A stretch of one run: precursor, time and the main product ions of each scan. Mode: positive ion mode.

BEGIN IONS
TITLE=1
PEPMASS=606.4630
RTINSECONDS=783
139.108 56
165.159 54
174.146 56
194.165 100
196.099 49
197.081 95
261.149 71
269.123 44
297.271 46
309.073 71
312.285 73
320.302 49
333.237 51
335.148 44
366.200 71
391.257 44
396.881 46
531.391 46
537.325 51
545.360 51
551.327 46
563.479 61
END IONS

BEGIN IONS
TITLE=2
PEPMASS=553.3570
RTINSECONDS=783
85.104 58
124.076 40
164.120 30
177.113 30
183.214 30
198.100 45
203.031 28
217.124 43
231.109 73
241.159 33
259.094 28
272.261 48
296.299 34
305.088 49
311.296 31
321.196 40
330.211 45
391.245 72
396.769 36
465.239 37
536.486 100
536.512 90
END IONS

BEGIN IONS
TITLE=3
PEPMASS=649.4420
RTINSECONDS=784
251.184 69
285.163 54
295.186 80
344.983 51
390.242 60
392.164 57
407.354 57
425.381 54
431.255 69
471.813 51
495.075 51
516.484 89
556.704 100
560.326 51
599.745 69
601.418 74
606.294 77
631.418 91
END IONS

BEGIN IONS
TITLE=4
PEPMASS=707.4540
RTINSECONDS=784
112.892 22
115.075 28
176.134 31
201.051 24
246.889 23
277.218 22
335.252 29
338.145 20
368.031 34
438.782 25
465.368 25
510.688 25
563.387 25
564.443 46
566.496 30
601.387 23
607.404 100
622.476 22
625.969 33
657.932 23
661.409 27
663.456 28
END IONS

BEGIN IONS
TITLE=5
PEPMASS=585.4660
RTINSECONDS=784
113.057 45
171.113 48
185.135 74
258.947 50
284.184 67
289.237 55
323.138 45
337.306 60
338.692 79
341.023 60
417.285 48
435.240 100
443.306 50
460.292 45
485.409 45
490.412 64
502.336 48
524.440 50
545.377 48
545.391 61
550.431 48
567.335 60
END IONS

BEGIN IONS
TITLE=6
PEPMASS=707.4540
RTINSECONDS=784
117.088 10
117.101 13
139.034 3
213.170 3
231.157 4
233.173 13
233.189 6
291.229 3
349.266 3
383.153 3
383.697 3
487.412 3
506.271 7
523.406 5
533.396 13
538.349 4
551.331 4
566.495 4
576.895 4
595.724 3
626.945 5
707.464 100
END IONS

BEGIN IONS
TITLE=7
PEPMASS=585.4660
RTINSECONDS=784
133.085 56
175.142 79
231.061 95
233.072 60
269.117 84
277.198 72
378.727 63
386.093 44
443.316 91
458.336 49
507.472 47
514.476 70
519.204 42
528.444 42
532.634 100
538.337 54
547.431 58
551.373 42
568.474 58
END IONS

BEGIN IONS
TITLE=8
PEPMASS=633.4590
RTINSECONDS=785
230.159 6
253.205 8
265.827 7
270.311 6
271.104 13
296.078 9
328.092 11
351.109 6
419.270 9
431.341 6
431.919 6
439.770 6
461.325 9
461.387 8
463.370 7
480.281 30
491.043 6
497.300 8
553.429 11
593.411 9
617.338 17
633.463 100
END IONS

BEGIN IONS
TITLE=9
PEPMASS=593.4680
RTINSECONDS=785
84.092 39
86.098 43
101.059 44
133.102 37
135.126 41
211.065 62
225.127 39
238.146 36
265.190 48
290.115 50
297.283 44
336.279 48
349.040 59
360.049 48
520.056 36
529.227 37
548.266 59
552.455 44
558.416 37
566.349 59
575.467 44
593.460 100
END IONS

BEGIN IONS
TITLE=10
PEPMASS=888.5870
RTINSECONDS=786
87.074 5
132.016 5
195.128 5
225.123 9
271.262 6
329.296 5
329.317 5
335.214 11
441.318 5
455.419 9
588.397 9
603.021 6
804.547 5
838.579 7
873.590 6
888.587 100
END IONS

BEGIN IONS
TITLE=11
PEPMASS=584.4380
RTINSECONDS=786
89.063 37
116.088 31
177.108 34
231.210 28
251.205 46
279.706 46
295.009 30
307.255 28
323.228 63
327.196 30
338.212 36
339.203 30
343.228 31
371.226 100
372.154 37
417.253 30
457.332 49
503.339 37
505.347 36
542.920 33
548.406 33
584.434 73
END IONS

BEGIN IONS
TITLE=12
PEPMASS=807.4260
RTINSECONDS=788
81.034 5
111.094 3
117.085 3
117.096 3
146.978 4
175.130 3
272.199 3
341.205 5
495.326 4
512.153 3
574.485 3
601.476 3
623.711 3
643.462 3
659.905 3
673.275 3
740.550 4
743.181 3
752.446 3
755.479 3
770.490 4
807.428 100
END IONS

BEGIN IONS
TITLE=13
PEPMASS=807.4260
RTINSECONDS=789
179.113 3
219.176 2
231.168 3
268.123 3
348.185 3
353.717 3
363.136 3
396.857 3
466.812 7
533.320 3
554.401 4
560.920 3
667.459 3
733.630 10
739.572 15
740.560 3
744.715 3
761.461 5
763.476 3
772.501 3
781.021 3
807.433 100
END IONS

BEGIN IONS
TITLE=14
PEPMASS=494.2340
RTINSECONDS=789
107.963 11
121.109 22
156.044 11
166.123 13
171.852 10
224.944 11
238.190 11
266.180 11
273.131 16
279.225 10
293.200 11
347.112 11
366.159 15
368.294 10
412.286 100
413.280 10
424.331 13
435.336 13
448.306 13
453.327 15
454.317 10
494.232 39
END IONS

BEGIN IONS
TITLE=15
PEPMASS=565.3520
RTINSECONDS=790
144.149 10
149.101 10
200.163 9
201.100 9
225.065 9
226.077 10
242.068 12
309.133 19
327.140 100
327.157 42
328.158 15
328.244 15
441.800 9
442.807 14
443.804 12
457.329 10
459.809 9
493.301 11
511.224 11
525.411 14
547.427 12
565.360 97
END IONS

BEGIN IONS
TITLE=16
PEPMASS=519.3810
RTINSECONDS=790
100.112 35
104.992 29
123.085 39
175.137 33
206.102 36
206.194 33
222.035 29
235.147 59
245.095 30
245.146 29
267.187 100
287.124 74
289.174 33
362.183 36
375.389 49
396.377 52
401.234 30
405.201 30
436.500 52
471.338 32
478.319 32
480.217 41
END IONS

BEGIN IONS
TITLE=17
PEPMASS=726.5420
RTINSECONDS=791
133.088 4
271.197 5
297.277 4
297.291 7
301.279 4
303.715 4
368.044 16
403.104 3
447.737 4
483.348 3
545.319 4
626.529 3
647.472 4
680.462 3
685.436 11
688.492 3
708.535 3
709.410 4
726.549 100
END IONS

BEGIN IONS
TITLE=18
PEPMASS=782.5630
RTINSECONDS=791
109.090 9
117.056 7
175.136 7
197.117 7
215.163 8
227.206 24
244.164 12
371.241 8
418.246 9
438.298 10
445.225 10
504.356 30
533.473 7
626.389 9
658.423 11
670.289 9
670.865 7
701.984 9
721.353 7
727.838 7
769.990 8
782.567 100
END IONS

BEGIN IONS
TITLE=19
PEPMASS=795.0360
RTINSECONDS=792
183.136 2
191.134 3
200.027 5
251.179 2
315.250 4
385.285 4
438.286 2
463.344 5
481.251 3
543.324 2
577.370 3
666.384 5
700.864 5
705.418 3
710.166 9
735.389 3
754.046 3
759.473 3
760.546 3
764.700 3
776.632 3
795.034 100
END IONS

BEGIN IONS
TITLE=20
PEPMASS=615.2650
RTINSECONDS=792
133.082 47
145.071 72
174.099 60
175.127 47
193.100 47
207.024 47
237.187 72
311.299 47
321.314 52
337.169 100
411.347 65
418.395 45
581.436 50
588.561 75
615.265 45
END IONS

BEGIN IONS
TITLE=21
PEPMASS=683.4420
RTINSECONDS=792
121.107 32
191.054 7
206.075 7
300.300 7
301.216 7
318.294 9
329.191 7
334.194 11
363.141 8
409.242 11
416.930 11
418.195 17
467.369 7
511.908 7
534.822 12
647.501 16
648.151 8
648.497 8
662.371 9
666.632 8
666.662 16
683.448 100
END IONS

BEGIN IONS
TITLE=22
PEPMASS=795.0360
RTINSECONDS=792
87.044 2
90.068 2
307.225 3
317.201 2
362.320 3
371.208 3
451.257 2
507.527 2
529.491 3
537.493 3
608.348 3
646.534 3
668.207 3
673.452 3
679.099 5
695.896 3
711.188 6
715.054 3
750.264 3
755.492 4
760.491 3
795.037 100
END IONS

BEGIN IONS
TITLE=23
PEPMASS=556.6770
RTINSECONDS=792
140.078 56
149.140 45
254.313 28
299.200 29
312.004 25
339.260 24
369.308 21
371.235 22
407.360 45
474.322 21
516.234 100
516.258 31
520.338 31
539.365 21
539.425 25
END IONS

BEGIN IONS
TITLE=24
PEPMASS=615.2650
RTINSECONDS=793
128.997 34
177.114 53
192.972 36
217.119 53
232.164 34
265.175 49
286.263 41
306.218 34
351.219 100
364.281 38
434.180 45
559.347 47
565.384 38
569.406 47
574.436 49
597.436 41
597.468 34
598.379 41
599.492 36
END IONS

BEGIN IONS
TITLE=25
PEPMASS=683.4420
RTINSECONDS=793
73.045 8
89.063 7
166.087 6
233.180 6
249.178 6
274.208 9
299.268 11
325.079 6
341.006 8
341.026 10
362.068 6
385.186 6
453.976 11
538.472 7
544.276 8
585.478 6
645.446 6
648.615 6
652.404 6
665.534 8
666.629 6
683.444 100
END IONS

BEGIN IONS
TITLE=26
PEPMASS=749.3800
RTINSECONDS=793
265.111 1
376.744 1
401.761 1
433.281 1
453.106 2
453.124 5
454.122 1
468.269 1
471.174 1
498.302 1
512.677 1
525.149 1
535.316 1
561.394 1
619.279 1
678.384 1
699.424 1
713.972 1
735.276 1
749.389 100
END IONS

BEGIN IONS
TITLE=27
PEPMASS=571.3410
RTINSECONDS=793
80.958 3
123.119 3
133.088 3
134.089 2
239.175 4
246.930 3
247.061 100
248.069 5
265.111 2
325.311 24
325.327 5
325.364 4
326.327 6
404.132 2
413.020 3
472.350 2
476.527 3
487.267 2
513.345 4
END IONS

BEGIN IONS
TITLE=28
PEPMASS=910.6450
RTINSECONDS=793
85.034 100
89.054 19
173.119 17
188.112 17
299.257 29
309.251 20
369.251 18
387.273 18
388.275 19
625.207 25
646.428 27
684.428 18
747.967 42
853.663 17
883.536 25
892.603 19
910.658 82
END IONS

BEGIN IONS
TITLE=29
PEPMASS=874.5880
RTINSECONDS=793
144.085 5
175.125 3
228.196 3
250.135 4
266.171 4
281.051 3
334.240 3
355.080 3
369.220 3
383.263 5
433.145 8
477.417 3
496.256 5
571.338 3
615.444 6
683.463 4
707.459 6
709.493 4
733.306 3
796.407 3
838.697 4
874.576 100
END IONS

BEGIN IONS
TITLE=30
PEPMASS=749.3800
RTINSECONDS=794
107.974 1
115.073 1
117.080 1
135.116 1
211.877 1
265.118 1
303.211 1
337.159 1
389.266 1
410.257 1
453.104 3
453.121 3
454.117 1
483.495 1
495.318 2
503.322 1
546.379 2
557.432 2
629.987 2
676.544 1
692.359 2
749.387 100
END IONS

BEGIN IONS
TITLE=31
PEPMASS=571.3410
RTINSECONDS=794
99.046 3
247.058 100
248.060 6
248.071 4
325.307 19
325.324 7
326.310 4
END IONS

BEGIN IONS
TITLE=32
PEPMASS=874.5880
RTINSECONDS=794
183.141 6
189.097 2
227.205 4
264.151 2
281.058 3
355.060 3
394.084 4
461.280 3
467.365 4
471.179 5
494.257 2
601.047 2
696.774 2
706.429 3
706.481 2
772.410 3
818.671 3
829.567 3
856.367 4
858.660 3
874.591 100
END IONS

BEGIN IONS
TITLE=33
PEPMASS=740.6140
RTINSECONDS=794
220.167 57
250.122 86
541.457 31
545.451 31
547.365 33
553.479 31
601.528 36
650.282 40
687.926 43
697.480 50
712.390 100
724.578 36
737.500 31
END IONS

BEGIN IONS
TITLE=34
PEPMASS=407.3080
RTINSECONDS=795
87.034 4
109.103 3
110.108 3
123.053 3
123.130 5
133.075 8
145.101 3
151.001 3
160.006 3
189.162 3
195.120 3
200.201 3
228.178 3
284.296 55
285.294 3
285.302 10
301.278 3
366.373 100
366.391 16
367.378 25
390.164 3
390.229 3
END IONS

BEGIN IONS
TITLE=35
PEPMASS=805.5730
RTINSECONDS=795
115.076 47
127.081 58
128.115 53
223.212 61
327.100 66
349.250 100
360.256 68
438.280 61
449.376 66
649.511 76
657.656 53
681.301 74
684.958 79
746.489 61
762.556 74
800.883 82
END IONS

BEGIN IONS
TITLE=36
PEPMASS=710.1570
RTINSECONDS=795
115.075 4
117.098 6
198.127 13
207.140 9
224.095 7
234.188 5
372.409 5
414.115 5
457.242 6
515.040 5
562.366 5
593.440 4
608.248 4
663.429 8
665.437 5
668.305 5
670.333 6
670.419 4
687.409 7
695.862 5
701.432 5
710.166 100
END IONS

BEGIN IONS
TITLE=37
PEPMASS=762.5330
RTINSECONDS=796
171.154 54
222.099 97
227.128 82
265.111 44
331.277 68
334.317 50
393.314 42
397.355 52
420.261 40
441.304 42
488.890 54
505.272 42
523.286 46
548.366 40
565.498 44
579.079 42
589.428 42
646.299 44
743.483 50
745.297 60
746.974 44
762.534 100
END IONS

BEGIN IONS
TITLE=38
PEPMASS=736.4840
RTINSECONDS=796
117.088 7
157.122 7
175.136 5
207.130 6
233.177 6
281.241 6
289.110 6
320.227 6
349.259 20
350.238 6
421.923 7
483.368 8
501.450 5
518.470 8
552.518 10
560.443 5
571.433 5
596.483 6
604.394 6
656.465 6
675.435 7
736.489 100
END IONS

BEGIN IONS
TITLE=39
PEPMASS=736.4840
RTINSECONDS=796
59.052 34
117.091 62
177.124 31
204.147 31
235.174 48
243.168 100
244.161 31
297.280 45
349.254 30
367.271 39
402.243 31
402.341 30
411.238 31
449.306 48
458.434 62
469.833 39
471.305 92
507.999 73
521.303 47
578.767 33
580.314 52
615.309 42
END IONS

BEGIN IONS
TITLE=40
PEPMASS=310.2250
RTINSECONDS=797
111.079 49
133.097 54
164.080 27
171.134 30
198.126 39
201.139 30
203.106 28
211.135 40
222.999 100
225.159 30
227.155 30
228.232 27
229.150 39
232.123 40
238.157 31
238.173 79
253.111 31
253.164 57
268.303 36
270.281 34
280.157 42
281.144 34
END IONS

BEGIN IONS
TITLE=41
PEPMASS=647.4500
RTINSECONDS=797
59.060 15
178.166 19
275.160 16
281.138 20
285.975 23
289.186 35
292.129 20
333.275 15
366.218 23
371.176 29
379.225 20
393.189 23
475.399 19
507.498 17
557.446 16
563.394 23
578.693 19
585.537 39
587.476 20
591.938 16
621.384 18
647.444 100
END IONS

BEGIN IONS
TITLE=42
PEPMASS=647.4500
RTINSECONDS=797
60.043 20
207.144 20
231.171 22
233.231 20
283.072 33
308.289 21
370.735 23
383.358 20
419.313 40
420.284 44
434.199 20
452.870 24
466.274 27
491.205 54
547.404 21
563.479 28
575.412 21
583.340 51
606.413 38
606.438 100
606.474 22
611.374 22
END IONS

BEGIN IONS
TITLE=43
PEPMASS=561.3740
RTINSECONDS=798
125.133 46
223.167 38
238.259 58
275.075 100
295.192 35
323.257 50
435.084 46
438.779 85
447.321 37
450.704 35
452.342 35
462.454 37
521.338 35
543.490 35
END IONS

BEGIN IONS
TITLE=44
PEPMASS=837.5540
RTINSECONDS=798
175.130 5
215.167 6
233.178 5
250.200 5
307.214 4
312.296 5
357.070 4
358.069 6
480.437 5
483.366 9
519.130 6
523.257 8
565.448 5
581.198 5
605.519 4
615.373 7
644.827 6
737.577 5
796.509 5
837.559 100
END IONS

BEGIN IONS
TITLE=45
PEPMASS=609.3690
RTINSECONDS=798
71.084 29
113.126 31
141.120 31
191.140 31
240.155 62
248.024 35
256.192 28
283.260 31
283.272 45
327.142 100
381.203 34
389.256 49
407.234 46
537.269 29
563.444 40
569.369 55
587.726 31
END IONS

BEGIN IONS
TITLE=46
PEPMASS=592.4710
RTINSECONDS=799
136.087 7
140.065 7
193.158 7
257.187 11
309.325 96
310.293 12
310.314 78
310.326 26
311.310 7
315.156 7
316.315 7
327.336 100
333.281 13
349.361 8
393.441 7
401.787 20
426.360 7
445.287 10
491.471 9
533.556 8
574.466 9
581.547 8
END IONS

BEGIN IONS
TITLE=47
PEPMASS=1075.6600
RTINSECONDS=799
222.118 4
231.203 3
313.745 5
723.580 5
820.418 4
976.456 6
1075.657 100
END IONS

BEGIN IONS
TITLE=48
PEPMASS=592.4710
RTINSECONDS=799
177.120 12
219.073 9
243.121 9
275.084 6
305.046 8
309.324 81
309.347 18
310.310 100
310.331 13
327.338 81
354.143 6
380.229 7
411.343 13
498.383 23
535.364 23
546.275 11
547.242 7
553.267 7
555.385 22
565.413 6
574.399 11
575.608 6
END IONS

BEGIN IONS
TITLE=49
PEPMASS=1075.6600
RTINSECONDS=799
175.131 53
373.104 44
538.930 60
608.071 60
637.438 51
661.926 47
666.213 40
752.022 53
789.516 49
824.198 80
894.620 100
1067.105 56
END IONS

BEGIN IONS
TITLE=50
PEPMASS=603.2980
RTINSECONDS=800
123.114 23
230.153 28
233.167 53
237.109 20
283.273 33
285.051 24
291.143 21
293.053 19
338.119 23
403.138 100
422.669 23
431.254 44
434.769 21
456.395 25
514.450 20
540.428 19
557.440 54
557.481 24
567.536 29
575.321 25
585.458 41
590.052 24
END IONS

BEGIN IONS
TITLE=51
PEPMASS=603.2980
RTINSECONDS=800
89.058 58
111.118 61
121.100 74
173.148 61
229.139 65
256.129 61
275.168 71
322.231 68
346.281 58
365.216 61
483.376 84
485.465 65
499.485 58
540.444 65
557.493 68
559.398 100
563.367 90
585.410 58
585.495 81
END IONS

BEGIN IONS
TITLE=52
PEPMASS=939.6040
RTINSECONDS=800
483.230 6
575.494 6
597.889 5
700.881 6
732.443 5
784.497 16
830.942 7
939.614 100
END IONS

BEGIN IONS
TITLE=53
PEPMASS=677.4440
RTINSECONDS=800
72.079 12
101.058 10
189.158 11
227.198 10
251.239 12
332.090 23
358.190 12
387.179 10
394.227 22
404.239 11
496.061 9
515.296 32
529.518 11
568.415 10
631.389 25
633.499 10
636.961 9
643.431 31
660.511 10
677.446 100
END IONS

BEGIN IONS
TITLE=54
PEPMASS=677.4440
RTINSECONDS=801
117.089 40
175.136 38
177.010 47
217.151 45
264.157 36
307.175 47
309.120 68
309.138 40
365.186 100
498.741 53
504.459 47
506.369 43
508.514 38
521.342 45
527.415 38
571.362 66
587.460 62
598.430 47
617.375 42
631.469 45
636.973 40
659.462 38
END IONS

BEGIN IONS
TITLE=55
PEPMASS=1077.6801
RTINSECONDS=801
289.254 44
291.226 58
504.377 42
619.440 67
666.394 49
775.478 60
824.568 58
825.744 47
847.493 44
908.436 100
971.969 49
998.193 56
END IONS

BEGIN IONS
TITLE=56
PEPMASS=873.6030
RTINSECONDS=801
115.076 26
159.129 50
165.096 29
294.690 37
297.236 39
324.206 29
407.299 26
422.791 28
441.249 28
441.290 72
455.324 100
522.461 34
665.088 30
702.548 37
706.414 59
788.655 25
815.535 36
825.065 66
827.620 29
846.597 26
855.639 29
864.567 28
END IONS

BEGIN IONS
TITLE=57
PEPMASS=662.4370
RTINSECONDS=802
71.086 14
173.129 14
237.219 21
239.141 13
249.134 13
254.136 15
275.172 16
281.175 19
313.234 19
337.239 14
339.350 14
389.251 13
439.208 16
448.308 13
512.954 15
551.341 100
605.309 14
607.400 54
623.390 14
627.304 20
651.285 13
662.436 74
END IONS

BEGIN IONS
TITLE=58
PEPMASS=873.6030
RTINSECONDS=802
299.141 45
314.273 51
325.277 49
441.307 65
442.305 67
455.307 43
455.320 37
456.301 55
506.367 37
555.412 39
623.440 47
682.441 61
710.472 43
784.500 39
811.279 82
815.934 53
827.627 100
829.408 43
832.561 39
846.622 45
852.585 53
873.599 57
END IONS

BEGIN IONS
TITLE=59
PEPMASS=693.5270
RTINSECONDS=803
101.097 8
130.089 6
147.113 17
147.124 26
148.118 5
175.112 9
185.119 5
194.132 6
267.266 11
304.187 19
304.196 17
305.193 10
313.310 6
341.223 14
423.342 7
431.385 15
432.386 6
459.390 14
517.364 10
588.461 100
589.462 36
675.583 6
END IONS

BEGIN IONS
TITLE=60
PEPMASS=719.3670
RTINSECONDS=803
97.063 25
99.088 55
100.105 31
118.099 42
223.045 50
228.171 22
229.045 100
249.102 25
325.309 83
395.068 45
395.080 70
402.254 28
415.810 26
419.290 24
433.315 32
435.125 22
527.671 22
549.344 34
553.444 30
638.942 23
683.457 23
705.575 31
END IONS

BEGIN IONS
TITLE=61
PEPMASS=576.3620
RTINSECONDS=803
165.124 30
186.139 28
195.072 31
211.194 100
225.217 34
235.179 36
239.215 42
251.188 30
291.150 28
333.071 36
334.183 30
360.015 58
376.302 28
377.247 28
384.123 49
429.254 30
465.219 37
476.234 28
513.360 76
531.454 37
561.697 30
574.321 31
END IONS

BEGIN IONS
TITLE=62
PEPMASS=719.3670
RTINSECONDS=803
85.103 65
85.106 31
117.086 26
229.048 33
229.067 98
293.220 32
301.090 31
325.306 27
325.321 79
329.250 25
332.270 29
395.077 100
395.096 27
441.304 98
499.776 43
514.281 26
538.605 25
550.319 25
595.353 34
679.966 29
691.451 27
707.796 29
END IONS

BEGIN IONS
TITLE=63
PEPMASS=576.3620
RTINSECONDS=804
72.959 57
163.051 38
163.153 50
218.930 45
239.072 95
239.217 33
376.321 100
405.351 36
457.846 53
500.064 31
505.913 34
514.373 41
516.472 45
520.411 33
547.928 43
558.399 38
END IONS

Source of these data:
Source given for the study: cover crops
Study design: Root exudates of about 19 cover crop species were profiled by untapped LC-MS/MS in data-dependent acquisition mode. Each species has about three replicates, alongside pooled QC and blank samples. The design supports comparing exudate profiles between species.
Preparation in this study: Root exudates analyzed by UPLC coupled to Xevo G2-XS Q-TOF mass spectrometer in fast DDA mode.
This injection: material: root exudate
Project: CoverCrop RootExudates LCMS/MS DDA
Tags: cover crops
Repository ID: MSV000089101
